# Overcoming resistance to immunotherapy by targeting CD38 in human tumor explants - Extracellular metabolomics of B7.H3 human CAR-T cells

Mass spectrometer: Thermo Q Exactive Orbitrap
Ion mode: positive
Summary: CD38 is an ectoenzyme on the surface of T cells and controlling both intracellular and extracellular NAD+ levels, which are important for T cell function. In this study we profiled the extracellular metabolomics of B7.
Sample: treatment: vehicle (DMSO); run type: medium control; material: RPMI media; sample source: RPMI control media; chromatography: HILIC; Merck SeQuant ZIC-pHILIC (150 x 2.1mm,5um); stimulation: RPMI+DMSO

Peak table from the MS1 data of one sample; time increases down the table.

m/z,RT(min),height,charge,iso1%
82.053,8.87,1.4e6,-,-
660.064,8.87,1.2e6,-,-
552.061,8.87,1.2e6,-,-
662.061,8.87,9.2e5,-,-
115.050,8.87,8.3e5,-,-
200.041,8.87,7.5e5,-,-
234.097,8.87,7.1e5,-,-
142.050,8.87,6.9e5,-,-
143.082,8.87,6.1e5,-,-
556.055,8.87,6.1e5,-,-
383.117,8.87,5.2e5,-,-
397.045,8.87,4.6e5,-,-
91.736,8.87,4.2e5,-,-
104.135,8.89,2.8e6,-,-
111.069,8.89,2.3e6,-,-
263.146,8.89,2.0e6,-,-
707.076,8.89,1.7e6,-,-
104.119,8.89,1.5e6,-,-
710.070,8.89,1.4e6,-,-
104.113,8.89,1.3e6,-,-
716.062,8.89,1.2e6,-,-
712.068,8.89,1.2e6,-,-
554.058,8.89,1.2e6,-,-
104.115,8.89,1.2e6,-,-
107.066,8.89,1.1e6,-,-
658.067,8.89,1.1e6,-,-
163.080,8.89,1.0e6,-,-
138.066,8.89,9.9e5,-,-
181.038,8.89,9.4e5,-,-
133.032,8.89,7.3e5,-,-
212.103,8.89,6.6e5,-,-
117.082,8.89,5.6e5,-,-
259.107,8.89,4.9e5,-,-
164.085,8.91,3.2e6,-,-
112.087,8.91,2.1e6,-,-
93.045,8.91,1.5e6,-,-
139.051,8.91,1.2e6,-,-
104.095,8.91,1.2e6,-,-
293.160,8.91,1.1e6,-,-
129.055,8.91,8.2e5,-,-
266.109,8.91,8.0e5,-,-
301.140,8.91,6.1e5,-,-
81.034,8.91,5.2e5,-,-
192.077,8.91,5.1e5,-,-
283.122,8.91,4.0e5,-,-
233.077,8.93,3.1e6,-,-
140.082,8.93,2.0e6,-,-
156.128,8.93,2.0e6,-,-
104.078,8.93,1.6e6,-,-
111.044,8.93,1.3e6,-,-
163.098,8.93,1.1e6,-,-
184.074,8.93,1.1e6,-,-
121.063,8.93,7.3e5,-,-
215.066,8.93,6.4e5,-,-
230.103,8.93,5.6e5,-,-
367.066,8.93,4.1e5,-,-
72.056,8.93,3.9e5,-,-
446.160,8.95,1.6e6,-,-
220.118,8.95,1.4e6,-,-
582.273,8.95,1.2e6,-,-
181.097,8.95,1.2e6,-,-
158.084,8.95,1.1e6,-,-
307.111,8.95,9.8e5,-,-
453.160,8.95,8.5e5,-,-
156.089,8.95,8.1e5,-,-
600.283,8.95,6.6e5,-,-
204.098,8.95,5.8e5,-,-
107.061,8.95,4.7e5,-,-
272.113,8.95,4.3e5,-,-
196.064,8.97,2.5e6,-,-
130.087,8.97,1.3e6,-,-
97.029,8.97,9.1e5,-,-
803.846,8.97,8.0e5,-,-
280.092,8.97,7.3e5,-,-
168.066,8.97,6.8e5,-,-
254.103,8.97,5.9e5,-,-
166.053,8.97,5.4e5,-,-
320.115,8.98,2.1e6,-,-
184.097,8.98,1.8e6,-,-
179.037,8.98,1.2e6,-,-
215.103,8.98,9.6e5,-,-
238.119,8.98,6.0e5,-,-
198.088,8.98,6.0e5,-,-
117.076,8.98,4.9e5,-,-
319.118,9.00,6.2e5,-,-
142.087,9.02,5.0e5,-,-
274.112,9.02,5.0e5,-,-
241.130,9.02,3.6e5,-,-
214.144,9.02,3.5e5,-,-
372.131,9.04,2.8e6,1,15
174.076,9.04,2.8e6,-,-
500.179,9.04,2.1e6,-,-
188.092,9.04,1.3e6,-,-
173.092,9.04,1.3e6,-,-
458.168,9.04,1.1e6,-,-
197.092,9.04,9.2e5,-,-
499.182,9.04,8.6e5,-,-
232.118,9.04,8.2e5,-,-
318.080,9.04,8.0e5,-,-
230.096,9.04,7.9e5,-,-
280.043,9.04,7.7e5,-,-
234.097,9.04,6.4e5,-,-
143.082,9.04,5.6e5,-,-
804.348,9.04,4.3e5,-,-
335.013,9.04,4.3e5,-,-
377.086,9.06,2.2e6,-,-
296.098,9.06,2.0e6,1,20
112.087,9.06,1.7e6,-,-
369.088,9.06,7.9e5,-,-
371.135,9.06,7.1e5,-,-
225.087,9.06,6.8e5,-,-
109.029,9.06,6.5e5,-,-
235.079,9.06,6.2e5,-,-
155.082,9.06,5.2e5,-,-
203.103,9.06,5.1e5,-,-
99.044,9.06,4.8e5,-,-
192.087,9.06,4.2e5,-,-
227.103,9.06,3.6e5,-,-
273.108,9.08,2.9e6,-,-
759.215,9.08,2.5e6,-,-
148.043,9.08,2.4e6,-,-
275.088,9.08,1.3e6,-,-
758.218,9.08,1.1e6,-,-
172.097,9.08,9.4e5,-,-
345.057,9.08,9.3e5,-,-
419.081,9.08,7.2e5,-,-
383.116,9.08,7.1e5,-,-
333.099,9.08,5.1e5,-,-
190.071,9.08,4.2e5,-,-
129.074,9.08,3.6e5,-,-
319.039,9.10,3.1e6,-,-
145.050,9.10,2.5e6,1,14
204.087,9.10,2.0e6,-,-
85.029,9.10,2.0e6,-,-
244.079,9.10,1.6e6,-,-
406.080,9.10,1.5e6,-,-
579.152,9.10,1.4e6,-,-
163.060,9.10,1.3e6,-,-
186.076,9.10,1.2e6,-,-
237.108,9.10,1.1e6,-,-
188.067,9.10,9.4e5,-,-
430.110,9.10,9.1e5,-,-
382.152,9.10,8.1e5,-,-
578.155,9.10,7.5e5,-,-
239.017,9.10,7.3e5,-,-
208.082,9.10,7.2e5,-,-
247.093,9.10,6.8e5,-,-
221.063,9.10,6.8e5,-,-
301.075,9.10,5.3e5,-,-
250.051,9.10,5.2e5,-,-
376.090,9.10,5.0e5,-,-
124.024,9.10,4.7e5,-,-
290.123,9.10,4.6e5,-,-
131.082,9.10,4.4e5,-,-
367.039,9.10,4.3e5,-,-
219.027,9.10,4.2e5,-,-
293.135,9.10,3.5e5,-,-
234.077,9.12,2.9e6,-,-
184.108,9.12,1.5e6,-,-
306.030,9.12,1.2e6,-,-
277.103,9.12,1.1e6,-,-
155.045,9.12,9.2e5,-,-
368.136,9.12,8.3e5,-,-
166.071,9.12,8.0e5,-,-
571.166,9.12,6.6e5,-,-
119.045,9.12,6.2e5,-,-
404.157,9.12,5.4e5,-,-
284.080,9.12,4.9e5,-,-
263.074,9.12,4.9e5,-,-
194.093,9.12,4.7e5,-,-
675.139,9.12,4.4e5,-,-
258.061,9.12,4.3e5,-,-
294.118,9.12,3.9e5,-,-
250.092,9.12,3.9e5,-,-
293.098,9.12,3.9e5,-,-
566.210,9.12,3.9e5,-,-
302.071,9.14,2.2e6,-,-
323.095,9.14,1.8e6,-,-
101.071,9.14,1.4e6,-,-
495.076,9.14,1.2e6,-,-
133.105,9.14,7.4e5,-,-
760.217,9.14,7.0e5,-,-
194.118,9.14,6.3e5,-,-
323.000,9.14,6.0e5,-,-
555.223,9.14,6.0e5,-,-
278.124,9.14,5.0e5,-,-
487.090,9.14,4.6e5,-,-
217.082,9.14,4.6e5,-,-
449.061,9.14,3.9e5,-,-
70.065,9.14,3.6e5,-,-
602.190,9.14,3.6e5,-,-
127.039,9.16,1.8e6,-,-
165.051,9.16,1.7e6,-,-
170.081,9.16,9.5e5,-,-
184.046,9.16,8.7e5,-,-
222.097,9.16,6.6e5,-,-
143.019,9.16,6.5e5,-,-
367.150,9.16,6.2e5,-,-
389.167,9.16,5.6e5,-,-
281.030,9.16,5.4e5,-,-
191.067,9.16,5.0e5,-,-
149.024,9.16,4.5e5,-,-
198.076,9.18,7.0e5,-,-
218.103,9.18,6.8e5,-,-
469.080,9.18,5.4e5,-,-
409.113,9.18,5.3e5,-,-
297.131,9.18,5.1e5,-,-
515.190,9.19,1.4e6,-,-
302.135,9.21,1.6e6,-,-
166.098,9.21,1.3e6,-,-
160.108,9.21,1.2e6,-,-
356.111,9.21,8.5e5,-,-
185.033,9.23,3.2e6,-,-
357.108,9.23,2.9e6,-,-
349.109,9.23,1.1e6,-,-
189.124,9.23,6.5e5,-,-
286.151,9.23,5.5e5,-,-
130.010,9.25,2.0e6,-,-
130.067,9.25,1.2e6,-,-
342.140,9.25,1.0e6,-,-
331.111,9.25,7.7e5,-,-
147.068,9.27,2.8e6,-,-
147.028,9.27,2.7e6,-,-
147.124,9.27,2.7e6,-,-
130.089,9.27,2.5e6,-,-
147.066,9.27,2.0e6,-,-
130.035,9.27,1.5e6,-,-
337.097,9.27,7.6e5,-,-
481.195,9.27,7.5e5,-,-
80.050,9.27,6.4e5,-,-
316.118,9.27,4.5e5,-,-
230.115,9.27,4.4e5,-,-
337.109,9.27,4.1e5,-,-
191.041,9.29,2.5e6,-,-
210.073,9.29,1.5e6,-,-
95.061,9.29,1.2e6,-,-
109.076,9.29,5.2e5,-,-
152.032,9.31,3.1e6,-,-
157.097,9.31,1.7e6,-,-
461.185,9.31,1.3e6,-,-
112.039,9.31,1.2e6,-,-
315.128,9.31,7.7e5,-,-
75.031,9.31,5.0e5,-,-
324.117,9.31,4.6e5,-,-
583.275,9.31,3.5e5,-,-
315.115,9.33,2.9e6,-,-
110.060,9.33,2.1e6,-,-
201.124,9.33,1.0e6,-,-
112.076,9.33,1.0e6,-,-
130.042,9.35,1.9e6,-,-
139.087,9.35,1.1e6,-,-
293.146,9.35,9.9e5,-,-
85.052,9.35,7.2e5,-,-
187.108,9.35,6.8e5,-,-
190.119,9.37,3.0e6,-,-
147.125,9.37,3.0e6,-,-
130.090,9.37,2.7e6,-,-
358.164,9.37,1.3e6,-,-
164.092,9.37,1.0e6,-,-
130.039,9.37,9.4e5,-,-
103.087,9.37,6.7e5,-,-
91.736,9.37,3.7e5,-,-
183.113,9.39,7.1e5,-,-
181.097,9.39,6.1e5,-,-
74.060,9.40,2.6e6,-,-
295.114,9.40,2.5e6,-,-
86.060,9.40,1.7e6,-,-
317.096,9.40,1.1e6,-,-
184.097,9.40,5.8e5,-,-
111.092,9.40,5.0e5,-,-
269.063,9.42,1.1e6,-,-
169.097,9.42,8.7e5,-,-
147.090,9.42,8.4e5,-,-
250.112,9.42,6.2e5,-,-
201.087,9.42,4.4e5,-,-
301.099,9.44,6.9e5,-,-
98.060,9.44,4.4e5,-,-
454.111,9.46,2.9e6,1,30
259.093,9.46,1.1e6,-,-
261.145,9.46,9.4e5,-,-
196.097,9.46,5.3e5,-,-
70.029,9.46,4.5e5,-,-
123.041,9.48,3.3e6,-,-
126.055,9.48,3.2e6,-,-
88.039,9.48,2.6e6,-,-
177.025,9.48,2.2e6,-,-
231.098,9.48,2.2e6,1,10
74.024,9.48,1.8e6,-,-
290.085,9.48,1.6e6,-,-
157.061,9.48,1.5e6,-,-
164.067,9.48,1.5e6,-,-
134.058,9.48,1.5e6,-,-
176.103,9.48,1.3e6,-,-
196.057,9.48,1.1e6,-,-
167.082,9.48,1.1e6,-,-
287.084,9.48,1.1e6,-,-
149.024,9.48,1.1e6,-,-
232.082,9.48,9.7e5,-,-
153.066,9.48,9.4e5,-,-
211.108,9.48,9.4e5,-,-
199.108,9.48,9.1e5,-,-
445.094,9.48,9.1e5,-,-
152.071,9.48,8.5e5,-,-
138.055,9.48,8.2e5,-,-
194.129,9.48,8.1e5,-,-
158.154,9.48,7.7e5,-,-
168.138,9.48,7.4e5,-,-
136.076,9.48,7.0e5,-,-
134.118,9.48,6.6e5,-,-
189.087,9.48,6.5e5,-,-
257.125,9.48,5.5e5,-,-
205.082,9.48,5.5e5,-,-
318.145,9.48,5.4e5,-,-
139.098,9.48,5.4e5,-,-
264.119,9.48,5.4e5,-,-
154.086,9.48,5.3e5,-,-
172.097,9.48,4.7e5,-,-
137.046,9.48,4.5e5,-,-
476.092,9.48,4.4e5,-,-
245.161,9.48,4.4e5,-,-
213.123,9.48,4.4e5,-,-
180.113,9.48,4.3e5,-,-
199.072,9.48,4.1e5,-,-
140.082,9.48,4.0e5,-,-
150.059,9.48,4.0e5,-,-
98.024,9.48,3.7e5,-,-
204.087,9.48,3.6e5,-,-
187.144,9.48,3.5e5,-,-
162.132,9.48,3.5e5,-,-
845.310,9.48,3.4e5,-,-
219.134,9.50,1.4e6,-,-
171.017,9.50,6.5e5,-,-
309.066,9.50,5.1e5,-,-
950.932,9.50,3.5e5,-,-
133.067,9.52,1.3e6,-,-
178.123,9.52,3.4e5,-,-
198.077,9.54,5.0e5,-,-
233.125,9.54,4.5e5,-,-
868.369,9.56,1.7e6,2,89
876.882,9.56,1.3e6,2,94
285.069,9.56,4.3e5,-,-
179.082,9.56,4.0e5,-,-
161.129,9.58,3.2e6,-,-
263.088,9.58,3.1e6,-,-
191.067,9.58,2.1e6,-,-
249.096,9.58,1.3e6,-,-
72.081,9.58,6.1e5,-,-
288.119,9.58,5.6e5,-,-
245.077,9.58,4.1e5,-,-
295.096,9.58,3.4e5,-,-
181.109,9.60,6.0e5,-,-
87.044,9.60,3.9e5,-,-
342.103,9.60,3.4e5,-,-
204.111,9.62,5.3e5,-,-
267.098,9.63,2.8e6,-,-
120.045,9.63,1.5e6,-,-
228.111,9.63,7.0e5,-,-
209.104,9.63,3.6e5,-,-
206.114,9.63,3.4e5,-,-
274.104,9.65,9.1e5,-,-
148.097,9.65,8.3e5,-,-
256.093,9.65,6.3e5,-,-
317.146,9.65,6.1e5,-,-
877.885,9.65,5.5e5,-,-
326.108,9.65,5.1e5,-,-
213.048,9.65,4.1e5,-,-
227.103,9.65,4.0e5,-,-
188.056,9.65,3.8e5,-,-
229.082,9.65,3.5e5,-,-
210.088,9.67,1.5e6,-,-
124.087,9.67,1.4e6,-,-
302.098,9.67,1.1e6,-,-
299.135,9.67,9.0e5,-,-
324.068,9.67,7.1e5,-,-
311.095,9.67,7.1e5,-,-
219.098,9.67,6.7e5,-,-
156.072,9.67,4.9e5,-,-
123.055,9.67,4.8e5,-,-
128.107,9.67,4.7e5,-,-
172.116,9.67,3.9e5,-,-
289.080,9.67,3.4e5,-,-
178.071,9.69,1.1e6,-,-
157.074,9.69,9.3e5,-,-
268.093,9.69,9.3e5,-,-
391.174,9.69,4.6e5,-,-
155.107,9.69,4.3e5,-,-
342.140,9.69,3.7e5,-,-
150.014,9.71,7.7e5,-,-
106.046,9.71,6.1e5,-,-
217.082,9.71,5.3e5,-,-
127.039,9.71,4.4e5,-,-
175.119,9.73,2.3e6,-,-
234.077,9.73,1.4e6,-,-
247.165,9.73,5.3e5,-,-
79.043,9.73,5.3e5,-,-
180.062,9.73,4.8e5,-,-
142.087,9.73,4.4e5,-,-
343.190,9.73,3.6e5,-,-
117.066,9.73,3.6e5,-,-
150.076,9.75,1.5e6,-,-
